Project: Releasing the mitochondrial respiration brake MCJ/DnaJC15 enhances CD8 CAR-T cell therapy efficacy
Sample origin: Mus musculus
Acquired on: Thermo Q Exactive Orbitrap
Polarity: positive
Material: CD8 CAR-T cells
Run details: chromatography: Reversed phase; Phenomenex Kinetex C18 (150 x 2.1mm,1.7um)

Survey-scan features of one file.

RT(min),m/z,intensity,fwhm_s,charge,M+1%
0.60,273.464,1.8e7,4,-,-
0.60,240.985,7.0e6,4,-,-
0.60,134.987,5.6e6,4,-,-
0.60,319.940,3.5e6,4,-,-
0.60,255.453,2.9e6,4,-,-
0.60,391.428,2.7e6,3,-,-
0.60,382.422,2.4e6,4,-,-
0.60,349.930,2.3e6,4,-,-
0.60,568.910,2.0e6,4,-,-
0.60,396.420,1.9e6,4,-,-
0.60,550.900,1.8e6,4,-,-
0.60,305.943,1.8e6,2,-,-
0.60,333.443,1.5e6,4,-,-
0.60,540.915,1.5e6,4,-,-
0.60,305.956,1.4e6,4,-,-
0.60,414.901,1.4e6,3,-,-
0.60,317.451,7.1e6,4,-,-
0.60,340.454,5.2e6,4,-,-
0.60,300.951,4.9e6,4,-,-
0.60,190.029,3.9e6,4,-,-
0.60,160.055,3.1e6,4,-,-
0.60,162.045,2.7e6,4,-,-
0.60,437.904,2.2e6,4,-,-
0.60,370.443,2.1e6,4,-,-
0.60,406.935,2.1e6,4,-,-
0.60,278.456,1.8e6,4,-,-
0.60,121.008,1.8e6,4,-,-
0.60,428.899,1.8e6,4,-,-
0.60,287.461,1.7e6,4,-,-
0.60,379.920,1.7e6,4,-,-
0.60,446.910,1.6e6,4,-,-
0.60,352.904,1.6e6,4,-,-
0.60,264.972,1.6e6,4,-,-
0.60,442.896,1.5e6,3,-,-
0.60,375.906,1.5e6,2,-,-
0.60,377.925,1.4e6,4,-,-
0.60,501.920,1.4e6,2,-,-
0.60,402.923,1.4e6,4,-,-
0.60,245.977,1.4e6,4,-,-
0.60,481.892,1.3e6,3,-,-
0.61,222.961,1.2e8,3,1,4
0.61,148.019,7.8e7,4,1,3
0.61,250.956,6.9e7,4,1,4
0.61,172.018,4.5e7,4,1,5
0.61,328.946,2.8e7,4,1,5
0.61,356.941,2.4e7,4,1,5
0.61,171.034,1.8e7,4,1,7
0.61,462.925,1.5e7,4,1,8
0.61,175.018,1.2e7,4,-,-
0.61,231.979,1.1e7,4,-,-
0.61,220.471,1.0e7,4,-,-
0.61,402.946,9.9e6,4,1,7
0.61,264.459,9.7e6,4,-,-
0.61,434.930,9.3e6,4,-,-
0.61,384.936,8.3e6,4,1,10
0.61,284.972,7.9e6,4,-,-
0.61,144.024,7.3e6,4,-,-
0.61,490.920,5.7e6,3,-,-
0.61,161.050,5.5e6,4,-,-
0.61,308.446,5.5e6,4,-,-
0.61,444.915,5.5e6,4,-,-
0.61,331.448,5.4e6,4,-,-
0.61,347.440,5.3e6,4,-,-
0.61,282.469,5.3e6,4,-,-
0.61,326.456,5.0e6,4,-,-
0.61,338.930,4.6e6,4,-,-
0.61,303.453,4.5e6,4,-,-
0.61,217.982,4.4e6,4,-,-
0.61,361.438,4.3e6,4,-,-
0.61,352.433,4.2e6,4,-,-
0.61,416.920,3.9e6,3,-,-
0.61,356.446,3.5e6,4,-,-
0.61,226.987,3.4e6,4,-,-
0.61,370.914,3.1e6,3,-,-
0.61,407.952,3.1e6,4,-,-
0.61,354.922,3.0e6,3,-,-
0.61,234.469,2.9e6,4,-,-
0.61,405.425,2.8e6,3,-,-
0.61,263.988,2.8e6,4,-,-
0.61,147.023,2.7e6,4,-,-
0.61,366.430,2.5e6,3,-,-
0.61,340.925,2.5e6,4,-,-
0.61,236.977,2.4e6,4,-,-
0.61,312.459,2.1e6,4,-,-
0.61,293.977,2.1e6,4,-,-
0.61,379.957,2.0e6,4,-,-
0.61,504.894,2.0e6,2,-,-
0.61,235.993,2.0e6,4,-,-
0.61,398.909,2.0e6,4,-,-
0.61,97.008,1.9e6,4,-,-
0.61,596.905,1.9e6,4,-,-
0.61,423.907,1.8e6,2,-,-
0.61,476.899,1.8e6,3,-,-
0.61,282.940,1.8e6,4,-,-
0.61,363.927,1.8e6,3,-,-
0.61,163.018,1.8e6,4,-,-
0.61,266.948,1.7e6,4,-,-
0.61,527.896,1.7e6,3,-,-
0.61,326.927,1.7e6,3,-,-
0.61,144.037,1.7e6,3,-,-
0.61,88.981,1.7e6,4,-,-
0.61,333.938,1.5e6,3,-,-
0.61,149.014,1.5e6,4,-,-
0.61,193.029,1.4e6,4,-,-
0.61,204.950,1.4e6,4,-,-
0.61,518.915,1.4e6,4,-,-
0.61,232.481,1.4e6,4,-,-
0.61,158.003,1.3e9,1,1,4
0.61,143.040,2.2e8,4,1,5
0.61,176.013,1.3e8,4,1,4
0.61,199.029,4.1e7,4,1,6
0.61,194.966,3.5e7,4,1,2
0.61,116.976,1.4e7,3,-,-
0.61,259.466,7.2e6,4,-,-
0.61,150.521,5.3e6,2,-,-
0.61,229.477,4.4e6,4,-,-
0.61,261.969,3.6e6,4,-,-
0.61,240.972,3.4e6,4,-,-
0.61,296.938,3.4e6,4,-,-
0.61,425.962,2.8e6,4,-,-
0.61,121.027,2.6e6,4,-,-
0.61,255.924,2.5e6,3,-,-
0.61,152.998,2.3e6,4,-,-
0.61,273.966,2.1e6,4,-,-
0.61,162.034,2.0e6,4,-,-
0.61,522.904,1.7e6,4,-,-
0.62,130.008,2.7e8,2,-,-
0.62,125.003,1.4e7,2,-,-
0.62,202.078,5.8e6,2,1,14
0.62,159.000,4.5e6,4,-,-
0.62,203.086,2.3e6,2,-,-
0.62,78.997,2.3e6,4,-,-
0.62,204.045,2.0e6,4,-,-
0.62,215.479,1.9e6,4,-,-
0.62,246.937,1.8e6,1,-,-
0.62,187.992,1.7e6,4,-,-
0.62,532.889,1.7e6,3,-,-
0.62,151.035,1.6e6,2,-,-
0.62,204.973,1.5e6,1,-,-
0.62,469.912,1.5e6,4,-,-
0.62,204.969,1.4e6,1,-,-
0.62,90.526,1.1e7,2,-,-
0.62,274.932,8.6e6,1,-,-
0.62,81.521,7.2e6,1,-,-
0.62,302.927,7.2e6,1,-,-
0.62,82.537,6.0e6,2,-,-
0.62,199.990,5.2e6,2,-,-
0.62,89.507,4.6e6,1,-,-
0.62,150.014,4.4e6,2,-,-
0.62,132.004,4.2e6,2,-,-
0.62,209.974,3.7e6,2,-,-
0.62,125.986,3.5e6,2,-,-
0.62,181.979,3.0e6,2,-,-
0.62,173.030,2.7e6,2,-,-
0.62,182.985,2.6e6,1,-,-
0.62,213.978,2.6e6,2,-,-
0.62,70.013,2.5e6,2,-,-
0.62,73.532,2.3e6,2,-,-
0.62,227.985,2.3e6,2,-,-
0.62,299.450,2.1e6,1,-,-
0.62,102.034,1.8e6,3,-,-
0.62,167.013,1.7e6,2,-,-
0.62,334.431,1.6e6,1,-,-
0.62,243.968,1.5e6,2,-,-
0.62,122.019,1.4e6,2,-,-
0.62,94.045,1.4e6,2,-,-
0.62,330.941,1.4e6,2,-,-
0.62,247.943,1.6e6,3,-,-
0.62,147.113,1.4e6,2,-,-
0.63,256.941,2.2e6,1,-,-
0.63,412.903,1.5e6,2,-,-
0.63,196.961,2.3e7,1,-,-
0.63,224.956,9.9e6,1,-,-
0.63,168.966,9.4e6,1,-,-
0.63,284.935,4.2e6,1,-,-
0.63,332.936,4.0e6,1,-,-
0.63,304.941,3.6e6,1,-,-
0.63,468.911,2.2e6,2,-,-
0.63,392.916,1.6e6,2,-,-
0.63,264.949,1.5e6,1,-,-
0.64,430.914,8.1e6,1,1,6
0.64,498.901,4.7e6,1,1,8
0.64,566.889,3.0e6,2,-,-
0.64,634.876,2.2e6,1,-,-
0.64,702.864,1.4e6,1,-,-
0.64,90.977,2.4e7,1,1,1
0.64,362.926,9.2e6,1,-,-
0.64,352.898,5.5e6,1,1,4
0.64,420.885,5.3e6,1,-,-
0.64,242.925,4.5e6,1,-,-
0.64,294.939,4.3e6,1,-,-
0.64,488.873,4.0e6,1,-,-
0.64,556.860,3.3e6,1,-,-
0.64,624.848,2.4e6,1,-,-
0.64,425.215,1.8e6,2,-,-
0.64,227.955,1.7e6,1,-,-
0.64,692.835,1.7e6,1,-,-
0.64,422.882,1.7e6,1,-,-
0.64,614.819,1.5e6,1,-,-
0.64,284.910,1.5e6,1,-,-
